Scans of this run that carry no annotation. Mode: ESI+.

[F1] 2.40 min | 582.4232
MZ,rel_int
184.0728,12
506.3574,7
524.3698,100
582.4201,17

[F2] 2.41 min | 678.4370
MZ,rel_int
184.0730,100
185.0808,5
291.2369,5
500.1613,6
546.3590,10
617.1569,13
617.2042,4
618.1666,22
618.1879,83
618.2303,7
660.4158,27
660.4386,5

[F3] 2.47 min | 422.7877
MZ,rel_int
161.1330,4
162.9509,4
184.0743,20
192.9590,9
240.0951,14
280.7698,5
282.1654,10
282.1823,4
296.0566,8
296.0743,4
321.2107,99
322.2197,23
323.2328,30
362.2292,5
381.2244,5
381.2527,5
405.3243,13
422.7876,100

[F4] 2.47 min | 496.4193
MZ,rel_int
89.0611,10
104.1081,6
125.0031,2
133.0861,15
177.1122,9
184.0733,30
195.1232,3
239.1478,2
283.1754,75
313.2736,2
478.3311,10
479.3927,20
496.4189,100

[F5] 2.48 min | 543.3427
MZ,rel_int
86.0984,1
104.1077,8
162.9494,1
240.1022,2
316.9522,1
323.2232,1
341.3052,2
447.2222,2
447.2937,1
459.2195,3
472.4116,1
503.2366,1
503.2623,1
504.7959,1
506.2960,3
506.3597,11
513.8051,5
543.3429,100

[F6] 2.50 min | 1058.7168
MZ,rel_int
506.3690,1
524.3697,3
538.3895,1
546.3513,2
547.3622,1
797.0341,1
966.6041,1
1047.7361,15
1048.7356,2
1055.3264,1
1058.7183,100

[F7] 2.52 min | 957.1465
MZ,rel_int
104.1073,6
487.2763,6
488.2857,1
524.3637,1
546.3522,47
547.3537,5
560.3730,1
562.3243,4
616.1790,3
617.1779,3
675.2490,1
786.4714,2
816.0138,18
816.5095,3
816.5378,1
901.4713,4
945.4681,1
957.1426,100

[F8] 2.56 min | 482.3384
MZ,rel_int
310.3109,9
341.3051,100
421.2699,8
464.3108,35

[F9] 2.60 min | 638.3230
MZ,rel_int
337.0243,7
338.0265,3
393.0862,6
394.0901,5
469.1152,2
470.1201,4
525.1795,9
526.1815,28
581.2410,16
582.2459,100
621.3112,5

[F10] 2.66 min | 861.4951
MZ,rel_int
225.0755,5
225.1954,3
506.3547,4
513.8198,4
543.3417,36
543.8447,4
562.3389,3
659.2780,11
659.3090,4
660.3107,4
675.2607,4
801.3005,4
817.2823,3
825.5023,8
825.5411,7
843.5364,5
844.5568,4
861.5074,100

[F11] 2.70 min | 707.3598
MZ,rel_int
71.0620,20
184.0714,3
519.3371,1
526.0095,1
581.2295,2
581.2630,2
637.2933,3
637.3141,2
647.2969,3
654.3318,5
654.3583,1
656.2757,2
656.7704,2
656.7971,3
659.2847,4
677.2816,1
690.3937,2
707.3589,100

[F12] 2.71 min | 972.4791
MZ,rel_int
525.1782,3
581.2430,18
637.3043,100
638.3115,14
654.3318,40
655.3357,4
972.4800,26

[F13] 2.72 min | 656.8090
MZ,rel_int
525.1797,4
526.1812,4
527.1865,8
581.2387,14
582.2449,9
583.2465,38
584.2549,4
637.3048,37
638.3106,4
639.3107,100
640.3131,16
654.3308,6
656.8078,12

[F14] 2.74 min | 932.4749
MZ,rel_int
581.2386,13
637.3047,100
654.3286,40
932.4810,11

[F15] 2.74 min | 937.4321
MZ,rel_int
301.1404,39
659.2860,100
937.4364,95

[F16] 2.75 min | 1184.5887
MZ,rel_int
119.0867,2
397.1992,5
411.1815,2
531.2730,100
548.3005,9
637.3008,22
654.3306,7
1184.6041,60

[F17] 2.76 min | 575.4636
MZ,rel_int
149.0244,7
150.0245,2
205.0831,4
206.0901,3
279.1583,9
280.1631,8
319.2690,2
389.3495,4
403.3553,7
443.3568,2
461.3682,6
515.3459,3
521.4396,4
521.4566,3
531.2863,2
539.4421,4
557.4587,29
575.4633,100

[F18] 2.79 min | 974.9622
MZ,rel_int
339.1927,9
531.2571,6
546.3500,6
547.3386,4
581.2442,14
620.5111,9
637.3054,100
654.3270,11
654.3668,8
659.2867,59
660.2773,7
661.3129,5
870.5322,6
974.9569,25

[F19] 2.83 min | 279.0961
MZ,rel_int
121.0285,4
149.0233,100
205.0859,13

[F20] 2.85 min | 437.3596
MZ,rel_int
57.0748,1
261.0228,1
261.0450,5
279.0460,1
295.1935,3
303.1223,3
377.1251,17
377.2050,1
402.3442,1
420.2549,8
435.8224,1
437.3603,100

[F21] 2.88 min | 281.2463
MZ,rel_int
67.0599,3
93.0319,3
121.0274,6
122.0257,2
122.0336,5
149.0233,57
150.0260,100
151.0281,88
151.0541,2
205.0855,9
206.0846,7
206.0947,3
207.0943,16
263.2372,8

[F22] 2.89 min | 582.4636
MZ,rel_int
59.0631,6
88.1108,5
133.0999,3
184.0738,7
283.2668,75
301.1316,4
303.1581,11
304.1493,4
421.3477,5
506.3629,6
509.3798,8
524.3710,100
547.4283,14
547.4982,12
565.4464,60
582.4593,53

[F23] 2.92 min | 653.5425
MZ,rel_int
59.0637,6
219.1758,3
309.2708,1
309.2910,1
310.2787,1
375.3340,1
524.2708,2
580.2435,1
581.2455,3
591.3924,1
593.3840,2
595.4081,1
618.4745,1
636.2883,6
636.5302,1
637.3064,8
651.4316,2
653.5440,100

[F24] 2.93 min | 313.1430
MZ,rel_int
65.0394,5
88.1179,3
91.0548,66
93.0433,3
121.0322,5
149.0236,100
181.0843,4
205.0844,31
211.1400,3
239.0711,4
295.2119,2

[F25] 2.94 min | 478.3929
MZ,rel_int
70.0649,2
88.0768,3
88.1133,56
167.9909,4
337.2713,4
346.3191,3
415.3477,1
460.2779,4
460.3863,9
460.3990,4
461.3429,3
461.3747,1
478.3867,100

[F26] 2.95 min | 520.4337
MZ,rel_int
104.1083,6
184.0722,36
193.1523,4
223.1692,11
239.1641,14
251.1974,9
261.2217,4
279.2336,15
391.2857,4
449.3742,4
467.3864,25
476.3844,16
485.3946,29
502.3311,8
503.3087,12
503.3409,4
503.4106,100
504.1091,6

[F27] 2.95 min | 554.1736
MZ,rel_int
73.0489,2
207.0329,8
223.0622,26
266.9998,16
281.0508,19
297.0816,6
341.0152,4
355.0709,72
371.1018,100
429.0865,2
445.1132,3
519.1440,5
537.1528,11
554.1733,28

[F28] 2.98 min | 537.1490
MZ,rel_int
184.0712,12
207.0276,17
223.0595,29
266.9939,13
267.0077,12
281.0526,20
327.9673,10
355.0695,93
371.0993,100
403.1989,17
403.2272,22
458.8637,9
477.2172,19
477.2570,19
481.1537,43
484.3692,9
519.4045,10
537.1553,17

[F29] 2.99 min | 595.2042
MZ,rel_int
59.0626,24
123.1146,1
279.2356,3
317.1113,9
317.1255,2
418.3738,2
464.3919,1
524.4473,9
541.4538,8
542.4507,11
559.4653,2
559.4807,7
560.4719,38
577.4543,4
577.4827,8
578.4761,19
578.5062,8
595.1970,100

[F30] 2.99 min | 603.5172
MZ,rel_int
322.2736,5
323.2750,100
325.2449,6
325.2780,5
435.1583,4
545.2834,6
585.4871,4

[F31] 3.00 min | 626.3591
MZ,rel_int
88.1126,17
167.0711,3
433.3619,7
433.4064,1
609.2765,1
609.3976,10
609.4528,2
624.3738,1
626.3591,100

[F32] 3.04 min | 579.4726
MZ,rel_int
59.0629,5
301.1406,100
543.4762,3
561.4899,14
579.4792,69

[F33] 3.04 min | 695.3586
MZ,rel_int
59.0627,6
184.0709,1
253.2508,1
355.2220,3
580.5452,14
635.1846,2
635.3358,1
635.4029,2
635.4538,14
635.4937,1
637.3831,1
657.4394,1
659.4150,1
660.4139,1
677.3380,1
678.5103,1
695.3567,100

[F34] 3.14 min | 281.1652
MZ,rel_int
93.0329,7
121.0265,7
149.0229,52
150.0261,91
151.0279,100
202.0525,2
205.0842,12
206.0863,7
207.0894,16
281.1665,40

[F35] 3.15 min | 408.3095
MZ,rel_int
71.0870,5
113.1336,5
149.0230,95
150.0889,4
167.0336,17
195.1245,5
221.1765,18
250.1756,26
261.1546,4
266.1803,8
279.1550,10
307.2531,18
362.3054,6
367.2871,7
373.3182,5
391.1932,5
391.2847,100
408.3049,57

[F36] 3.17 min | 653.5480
MZ,rel_int
59.0631,7
171.1039,1
308.2435,1
367.2790,2
368.2628,3
369.2250,1
373.1979,1
593.2226,2
593.4274,5
593.5251,2
595.4798,2
635.4724,2
635.5133,1
636.3248,3
637.2728,2
637.2974,3
637.3105,2
653.5399,100

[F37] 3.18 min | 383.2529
MZ,rel_int
301.1397,5
323.2238,100
324.2261,2
383.2537,74

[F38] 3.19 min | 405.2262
MZ,rel_int
59.0622,2
95.0873,3
263.2722,2
279.2256,4
293.2502,4
323.2273,100
327.2280,3
341.2332,3
345.2106,11
345.2313,3
345.3073,3
364.2482,19
387.3715,5
388.1775,4
405.2279,62

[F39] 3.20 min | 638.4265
MZ,rel_int
59.0625,11
184.0785,1
323.2216,1
337.0200,1
464.9803,1
526.0112,2
526.1812,1
527.0298,1
578.3964,1
582.2479,7
582.2646,1
603.1099,2
603.4948,2
621.3010,1
621.3278,2
638.4291,100

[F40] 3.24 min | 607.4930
MZ,rel_int
59.0672,2
165.0950,3
301.1380,25
301.1521,11
323.2256,80
329.2451,36
341.2436,2
431.3812,3
431.4024,2
547.2410,7
590.4757,5
590.4861,2
607.4929,100

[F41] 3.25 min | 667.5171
MZ,rel_int
301.1452,1
309.2098,18
323.2261,12
327.2095,1
341.2335,1
383.2441,4
607.4891,8
649.5195,1
667.5154,100

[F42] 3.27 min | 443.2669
MZ,rel_int
131.0018,2
309.2090,54
323.2272,80
324.2323,3
341.2318,4
341.2453,3
383.2485,29
443.2614,100

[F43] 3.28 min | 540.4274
MZ,rel_int
165.0911,10
191.1064,26
207.1020,6
211.1014,9
235.0986,8
253.1083,33
271.1195,5
327.2032,5
400.9768,4
415.0488,5
469.4139,4
487.4092,6
489.0498,5
505.0814,8
505.4242,26
523.0886,5
523.4186,100
540.4291,87

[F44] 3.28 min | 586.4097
MZ,rel_int
119.0846,15
135.0802,6
189.1653,3
279.2345,8
289.2503,5
297.2399,5
302.3028,7
302.3198,4
439.3359,13
485.2073,3
491.0510,3
526.1805,3
526.3359,4
551.4017,4
551.4639,2
569.3818,100
569.4338,6
586.4147,40

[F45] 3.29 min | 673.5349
MZ,rel_int
315.2226,3
329.2420,96
367.2863,18
381.2265,4
389.2630,6
395.2722,2
400.2320,2
468.3613,3
548.0405,2
590.1193,3
613.4200,14
613.4417,3
613.4909,11
631.4917,3
637.4038,9
638.4566,12
656.2402,3
673.5273,100

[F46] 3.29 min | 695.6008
MZ,rel_int
59.0639,7
350.3129,3
351.3085,100
579.5443,2
580.5323,38
580.5629,10
635.4489,26
635.4952,3
659.4294,4
660.4338,3
677.4514,4
678.4404,3
678.4991,3
695.5928,19

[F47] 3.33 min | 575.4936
MZ,rel_int
149.0234,70
150.0271,26
205.0849,41
206.0905,26
277.2100,4
278.2208,4
279.1582,92
279.2265,10
280.1618,100
296.1828,8
389.3365,6
403.3582,6
475.3757,11
516.3019,6
539.4437,9
540.4504,11
557.4572,47
558.4594,41

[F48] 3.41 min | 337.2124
MZ,rel_int
59.0624,100
279.0945,5
337.2111,64

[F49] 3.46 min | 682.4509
MZ,rel_int
59.0636,8
119.0837,4
133.0634,4
237.1657,5
307.1238,5
441.1831,3
525.2175,2
531.2595,11
531.2844,3
581.2826,10
624.4732,4
637.3290,13
637.3597,16
665.3331,10
665.3607,12
665.4583,4
665.4827,3
682.4507,100

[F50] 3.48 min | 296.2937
MZ,rel_int
121.0283,4
149.0226,100
205.0857,20
279.1582,25
296.2944,18

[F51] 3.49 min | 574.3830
MZ,rel_int
95.0840,2
104.1070,2
149.0221,16
205.0853,20
277.2170,16
279.1583,48
279.2336,12
296.2903,2
351.2643,3
473.3554,3
487.3840,5
515.3097,26
521.4313,2
539.4268,5
539.4532,6
556.4281,4
557.4525,48
574.3837,100

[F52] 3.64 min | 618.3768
MZ,rel_int
88.1137,21
132.1618,3
281.0455,3
281.2502,2
337.2336,4
338.2348,6
441.3203,3
455.3554,1
559.1591,11
583.3885,7
618.3835,100

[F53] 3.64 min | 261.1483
MZ,rel_int
98.9722,100
139.9986,31
141.0050,21
158.9952,84
159.0334,65
160.0014,11
201.0587,50
244.1244,42

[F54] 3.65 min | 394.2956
MZ,rel_int
59.0631,1
116.1409,3
149.0222,7
150.0257,12
151.0279,15
152.0303,4
167.0472,1
169.0359,2
170.0388,1
195.1184,2
262.1433,2
281.1583,3
281.1741,1
282.1698,5
352.2814,2
377.2492,2
377.3234,12
394.2993,100

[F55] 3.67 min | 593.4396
MZ,rel_int
133.0876,2
277.2155,3
279.1444,1
279.2338,4
280.2388,3
297.2445,4
458.7889,2
462.3509,2
533.3228,6
558.4415,3
558.4677,3
575.4639,4
576.3463,2
576.3621,3
576.4538,3
576.4772,12
584.9293,5
593.4468,100

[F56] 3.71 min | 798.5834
MZ,rel_int
149.0221,14
167.0332,5
184.0728,6
261.1476,3
279.1615,7
391.2827,100
780.5526,29

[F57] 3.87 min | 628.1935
MZ,rel_int
207.0318,6
223.0633,21
241.0738,3
266.9983,16
281.0501,17
297.0817,7
341.0180,16
355.0690,83
371.1007,100
429.0894,14
445.1189,28
593.1575,9
611.1681,7
628.1921,80

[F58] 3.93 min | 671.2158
MZ,rel_int
59.0622,12
281.1522,1
301.1328,2
301.1524,1
393.2987,16
413.2672,1
599.4224,1
599.4510,1
611.3931,1
611.4330,1
635.4273,2
653.1678,1
671.2191,100

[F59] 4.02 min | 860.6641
MZ,rel_int
133.0853,1
184.0731,5
301.1376,1
581.4343,1
581.4589,2
582.4597,9
677.4709,16
801.4650,29
842.5850,7
843.6337,4
843.6682,2
860.6526,100

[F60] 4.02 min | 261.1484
MZ,rel_int
98.9780,57
99.9802,73
140.0014,52
141.0093,10
159.0274,44
159.0351,11
160.0007,100
161.1059,45
201.0269,62
201.0583,19

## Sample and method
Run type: standard
Method: QTOF positive mode
Material: pooled human plasma standard
Study: Metabolomics Workbench ST000722 - GNPS - Metabolomics of Diapause in Aedes albopictus
Keywords: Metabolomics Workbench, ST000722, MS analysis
